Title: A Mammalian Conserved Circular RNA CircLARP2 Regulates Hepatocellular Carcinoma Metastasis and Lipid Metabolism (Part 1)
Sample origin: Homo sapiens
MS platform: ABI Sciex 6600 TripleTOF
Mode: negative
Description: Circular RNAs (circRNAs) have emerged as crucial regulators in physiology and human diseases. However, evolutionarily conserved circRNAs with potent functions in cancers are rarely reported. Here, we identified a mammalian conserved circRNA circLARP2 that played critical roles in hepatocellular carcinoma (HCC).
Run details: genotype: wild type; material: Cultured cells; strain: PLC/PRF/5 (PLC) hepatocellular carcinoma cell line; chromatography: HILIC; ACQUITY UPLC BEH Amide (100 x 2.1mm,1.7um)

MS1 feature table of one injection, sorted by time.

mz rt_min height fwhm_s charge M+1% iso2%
196.059 5.05 2.4e5 5 1 7 -
442.067 5.05 1.9e5 5 1 16 -
360.066 5.05 1.5e5 5 - - -
524.068 5.05 1.4e5 7 - - -
278.061 5.05 7.1e4 5 1 12 -
114.055 5.05 5.4e4 5 1 8 -
934.091 5.05 4.1e4 7 1 29 -
251.101 5.05 1.3e4 4 - - -
415.107 5.05 1.0e4 4 - - -
688.077 5.06 1.4e5 7 1 23 -
606.075 5.06 1.3e5 6 1 19 -
770.083 5.06 1.1e5 6 1 24 11
934.080 5.06 3.5e4 7 - - -
143.021 5.06 1.9e4 28 - - -
743.117 5.06 1.8e4 5 - - -
579.109 5.06 1.7e4 4 1 28 -
1098.094 5.06 1.6e4 5 1 45 18
661.116 5.06 1.5e4 4 - - -
825.120 5.06 1.4e4 3 - - -
1180.093 5.06 1.2e4 5 1 38 -
852.081 5.07 6.7e4 5 1 23 10
1016.090 5.07 2.9e4 5 1 30 13
361.064 5.07 1.8e4 6 - - -
140.582 5.11 1.6e4 8 - - -
142.020 5.12 8.6e4 29 - - -
225.026 5.12 1.2e4 7 - - -
456.050 5.13 5.3e4 5 - - -
702.052 5.13 4.0e4 5 1 24 -
210.037 5.14 1.4e5 3 1 8 -
128.033 5.14 6.4e4 4 1 5 -
374.045 5.14 5.6e4 5 - - -
538.051 5.14 4.7e4 4 - - -
620.048 5.14 4.7e4 6 1 20 -
784.062 5.14 3.5e4 3 - - -
560.030 5.14 3.0e4 4 - - -
642.036 5.14 2.6e4 3 - - -
724.038 5.14 2.3e4 3 1 16 -
314.020 5.14 1.6e4 4 - - -
806.035 5.14 1.5e4 3 1 22 -
888.044 5.14 1.3e4 3 1 17 -
620.054 5.15 4.7e4 5 1 20 -
292.040 5.15 2.9e4 3 - - -
948.069 5.15 1.8e4 2 1 33 -
1030.071 5.15 1.3e4 6 1 35 -
140.582 5.15 1.2e4 19 - - -
636.044 5.15 9.2e3 8 - - -
471.032 5.16 4.2e4 21 1 17 -
305.022 5.17 3.3e6 23 - - -
1126.054 5.17 3.7e4 10 - - -
474.052 5.17 9.6e3 4 - - -
797.041 5.18 7.6e5 15 - - -
228.049 5.18 2.0e4 4 - - -
146.045 5.18 1.4e4 4 - - -
556.057 5.18 9.6e3 3 - - -
388.029 5.19 2.1e5 22 1 23 3
224.023 5.19 6.4e4 13 - - -
1044.056 5.19 5.2e4 14 - - -
307.027 5.19 4.2e4 22 1 15 -
1002.553 5.19 1.8e4 8 1 20 -
961.542 5.19 1.8e4 12 - - -
1166.560 5.19 1.6e4 7 - - -
1085.053 5.19 1.0e4 13 - - -
961.047 5.20 3.2e5 14 - - -
880.047 5.20 9.4e4 15 1 29 -
963.052 5.20 2.4e4 15 1 21 7
225.023 5.20 1.6e4 17 - - -
1167.053 5.20 9.0e3 10 - - -
1067.010 5.22 2.5e4 17 - - -
920.550 5.22 1.3e4 12 - - -
551.030 5.23 2.1e6 17 1 13 3
633.033 5.23 2.0e6 15 1 13 3
715.036 5.23 1.6e6 15 - - -
985.008 5.23 3.3e4 18 1 29 -
1149.012 5.23 1.9e4 17 1 34 15
1127.061 5.23 1.2e4 15 - - -
469.027 5.24 2.0e6 19 1 9 -
388.026 5.24 2.2e5 12 - - -
306.026 5.24 2.1e5 24 - - -
798.045 5.24 1.3e5 16 1 28 6
962.051 5.24 7.2e4 14 - - -
1002.052 5.24 3.2e4 10 1 30 -
1166.055 5.24 2.1e4 12 - - -
1043.551 5.24 1.8e4 12 - - -
1149.022 5.24 1.7e4 5 1 37 16
304.069 5.24 1.4e4 19 - - -
636.047 5.24 9.2e3 10 - - -
1043.049 5.25 2.1e5 14 - - -
1125.053 5.25 1.2e5 14 - - -
224.024 5.25 5.9e4 12 - - -
920.047 5.25 2.4e4 10 1 23 -
1045.059 5.25 1.7e4 14 1 27 -
1068.024 5.25 9.6e3 8 - - -
716.040 5.26 2.4e5 16 1 26 -
1084.048 5.26 3.1e4 12 - - -
1084.558 5.26 1.9e4 12 1 19 -
1125.558 5.26 1.6e4 14 1 28 -
961.556 5.26 1.5e4 10 1 21 -
143.024 5.26 1.5e4 5 - - -
387.024 5.27 2.9e6 21 - - -
879.043 5.27 4.5e5 14 - - -
223.020 5.28 1.1e6 24 - - -
141.016 5.30 2.2e6 29 - - -
903.006 5.38 3.8e4 18 1 27 10
986.016 5.39 9.6e3 10 - - -
739.000 5.40 4.0e4 17 1 22 -
821.000 5.41 4.7e4 17 1 25 8
656.994 5.41 2.9e4 17 1 26 11
263.014 5.41 1.3e4 10 - - -
509.020 5.41 1.1e4 9 - - -
410.986 5.43 2.3e4 12 1 12 5
574.995 5.43 2.3e4 14 - - -
427.017 5.43 1.3e4 15 1 14 -
649.011 5.43 1.1e4 14 1 22 -
574.988 5.44 2.3e4 8 - - -
345.014 5.45 2.4e4 12 - - -
492.988 5.45 1.4e4 14 1 16 -
509.025 5.45 9.4e3 4 1 21 -
328.983 5.46 1.0e4 9 - - -
60.017 5.50 2.1e4 122 - - -
334.047 5.53 5.7e4 4 - - -
416.051 5.53 5.2e4 3 - - -
363.075 5.53 3.0e4 3 - - -
498.053 5.53 2.3e4 3 1 18 -
527.080 5.53 1.9e4 3 - - -
212.054 5.53 1.7e4 3 - - -
170.043 5.54 1.3e5 3 1 5 -
281.072 5.54 2.1e4 2 - - -
293.005 5.54 1.3e4 4 - - -
199.069 5.55 6.6e5 3 1 4 1
421.127 5.55 1.0e5 3 1 13 -
532.158 5.55 5.8e4 2 - - -
503.129 5.55 4.0e4 3 - - -
310.097 5.55 3.7e4 3 - - -
574.171 5.55 1.3e4 2 - - -
246.055 5.55 9.2e3 4 - - -
211.001 5.56 7.2e4 3 1 5 -
322.030 5.56 9.6e3 3 - - -
311.097 5.57 4.8e4 4 1 13 3
400.144 5.58 3.4e4 5 1 16 -
161.045 5.58 2.2e4 5 1 6 -
88.039 5.59 3.6e5 7 1 2 -
442.165 5.59 8.6e4 5 1 16 -
283.111 5.61 1.1e6 5 1 5 1
130.061 5.61 9.8e4 5 1 6 -
212.064 5.61 2.7e4 7 1 7 -
589.213 5.61 1.2e4 5 1 21 -
436.164 5.62 6.1e4 4 1 13 3
265.103 5.62 2.3e4 6 - - -
152.044 5.62 1.4e4 6 1 6 -
858.421 5.62 1.4e4 5 1 40 10
135.029 5.65 2.3e4 9 - - -
269.096 5.67 1.8e4 3 1 12 -
149.044 5.67 1.0e4 7 1 8 -
239.077 5.68 5.8e4 5 1 8 -
271.101 5.68 5.6e4 5 1 9 -
358.134 5.69 1.3e4 3 1 14 -
200.053 5.71 2.2e4 9 1 9 -
257.086 5.71 2.0e4 4 - - -
276.068 5.71 1.1e4 5 - - -
259.090 5.74 9.9e5 7 1 6 1
118.050 5.74 6.4e5 12 1 4 1
400.129 5.74 4.1e4 6 1 14 -
541.168 5.74 1.3e4 5 1 20 -
473.197 5.74 1.2e4 5 1 26 -
245.094 5.74 1.1e4 5 - - -
406.183 5.74 1.1e4 5 1 20 -
430.155 5.75 2.5e5 5 1 14 -
275.063 5.75 1.2e4 8 - - -
406.179 5.75 9.4e3 3 1 23 -
311.097 5.76 1.7e4 6 1 17 -
161.045 5.76 1.1e4 5 1 8 -
332.123 5.76 1.1e4 4 - - -
639.347 5.79 2.7e4 4 1 33 7
173.093 5.81 4.8e4 7 - - -
314.131 5.81 1.3e4 7 1 13 -
245.042 5.82 7.3e5 3 1 4 1
386.082 5.82 4.0e4 4 1 10 3
896.484 5.84 5.6e4 5 1 40 12
74.025 5.85 4.1e5 9 1 2 -
215.063 5.86 2.3e4 7 1 9 2
165.040 5.86 1.4e4 36 - - -
290.089 5.87 1.6e4 4 - - -
155.045 5.87 1.3e4 18 1 10 -
171.038 5.87 1.0e4 6 - - -
447.208 5.88 1.3e4 7 - - -
162.076 5.89 1.1e4 6 1 9 -
128.035 5.91 1.2e4 5 1 7 -
217.118 5.94 1.2e4 5 1 11 -
501.193 5.98 1.1e4 5 1 19 5
195.050 5.99 5.7e4 12 1 6 2
61.988 5.99 1.4e4 25 - - -
141.015 6.03 1.9e4 10 - - -
164.038 6.05 1.8e4 10 - - -
548.253 6.06 1.3e4 4 1 26 -
145.061 6.08 1.0e4 8 1 8 -
392.166 6.10 3.7e4 4 - - -
104.035 6.14 1.6e4 10 1 4 -
1054.550 6.15 2.4e4 3 1 43 14
797.415 6.17 2.2e4 4 1 38 8
277.085 6.17 1.9e4 5 1 12 -
